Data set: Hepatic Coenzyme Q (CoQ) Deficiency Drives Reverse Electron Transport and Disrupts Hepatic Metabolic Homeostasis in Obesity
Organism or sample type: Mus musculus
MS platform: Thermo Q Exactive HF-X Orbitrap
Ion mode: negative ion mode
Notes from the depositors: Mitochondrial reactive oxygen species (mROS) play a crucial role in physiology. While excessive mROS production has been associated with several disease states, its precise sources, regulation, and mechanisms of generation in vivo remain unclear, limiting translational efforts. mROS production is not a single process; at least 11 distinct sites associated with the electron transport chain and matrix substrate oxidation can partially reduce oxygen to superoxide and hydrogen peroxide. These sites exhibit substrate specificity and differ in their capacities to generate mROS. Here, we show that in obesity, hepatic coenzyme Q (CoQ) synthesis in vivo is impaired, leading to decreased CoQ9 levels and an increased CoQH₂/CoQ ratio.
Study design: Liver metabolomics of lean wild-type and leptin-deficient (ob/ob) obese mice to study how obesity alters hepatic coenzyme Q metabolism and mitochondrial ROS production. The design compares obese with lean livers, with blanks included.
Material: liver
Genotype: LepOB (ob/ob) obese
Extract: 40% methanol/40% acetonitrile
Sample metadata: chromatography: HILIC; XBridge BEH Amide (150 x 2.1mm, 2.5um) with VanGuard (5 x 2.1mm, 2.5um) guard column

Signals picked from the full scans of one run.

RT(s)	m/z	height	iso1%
421	180.935	3.9e4	-
421	302.948	2.2e4	-
421	270.893	2.2e4	-
421	159.938	1.9e4	-
423	76.970	1.9e5	-
423	298.933	1.9e5	-
423	158.939	1.9e5	-
423	177.949	1.9e5	-
423	241.907	1.6e5	-
423	298.878	1.5e5	-
423	78.966	1.4e5	-
423	100.969	1.3e5	-
423	260.952	1.0e5	-
423	100.986	1.0e5	-
423	136.967	9.6e4	-
423	300.874	8.9e4	-
423	182.938	8.7e4	-
423	232.925	8.7e4	-
423	352.946	8.6e4	-
423	200.986	7.9e4	-
423	145.051	6.8e4	-
423	124.007	6.1e4	-
423	386.921	5.5e4	-
423	297.937	5.4e4	-
423	304.918	5.0e4	-
423	334.896	4.8e4	-
423	294.887	3.9e4	-
423	131.046	3.5e4	-
423	172.019	3.0e4	-
423	299.932	2.7e4	-
423	375.860	2.4e4	-
423	261.913	2.4e4	-
423	267.091	2.3e4	-
423	163.908	2.3e4	-
423	243.903	2.3e4	-
423	438.818	2.2e4	-
423	323.876	2.1e4	-
423	158.007	2.0e4	-
423	157.943	2.0e4	-
423	300.930	2.0e4	-
423	270.850	1.9e4	-
423	140.034	1.9e4	-
423	233.924	1.6e4	-
423	261.952	1.6e4	-
424	156.943	1.9e5	-
424	158.993	1.8e5	-
424	162.960	1.7e5	-
424	378.852	1.7e5	-
424	258.918	1.7e5	-
424	253.056	1.6e5	-
424	228.932	1.5e5	-
424	242.903	1.4e5	-
424	188.940	1.3e5	-
424	196.994	1.3e5	-
424	380.847	1.1e5	25
424	337.078	1.1e5	-
424	314.893	1.1e5	-
424	116.900	1.1e5	-
424	322.877	9.6e4	-
424	317.889	6.9e4	-
424	376.907	6.4e4	-
424	256.922	6.3e4	-
424	262.909	5.3e4	-
424	224.024	5.2e4	-
424	101.024	4.4e4	-
424	416.899	3.6e4	-
424	224.948	3.2e4	-
424	121.013	2.8e4	-
424	202.981	2.8e4	-
424	319.918	2.5e4	-
424	282.954	2.4e4	-
424	338.774	1.8e4	-
425	206.950	3.2e4	-
425	254.961	2.7e4	-
425	328.879	2.0e4	-
428	310.935	1.3e5	-
428	260.914	1.2e5	-
428	296.883	8.3e4	-
428	312.898	7.1e4	-
428	262.948	6.8e4	-
428	142.997	6.3e4	-
428	181.917	6.3e4	-
428	392.938	6.2e4	-
428	382.843	5.8e4	-
428	158.044	5.8e4	-
428	160.934	5.0e4	-
428	317.922	4.8e4	-
428	452.893	4.5e4	-
428	175.953	4.4e4	-
428	299.878	4.1e4	-
428	236.879	4.1e4	-
428	295.941	3.7e4	-
428	342.921	3.2e4	-
428	182.989	3.2e4	-
428	468.924	3.0e4	-
428	252.970	2.9e4	-
428	305.081	2.6e4	-
428	297.882	2.4e4	-
428	276.714	2.4e4	-
428	136.991	2.3e4	-
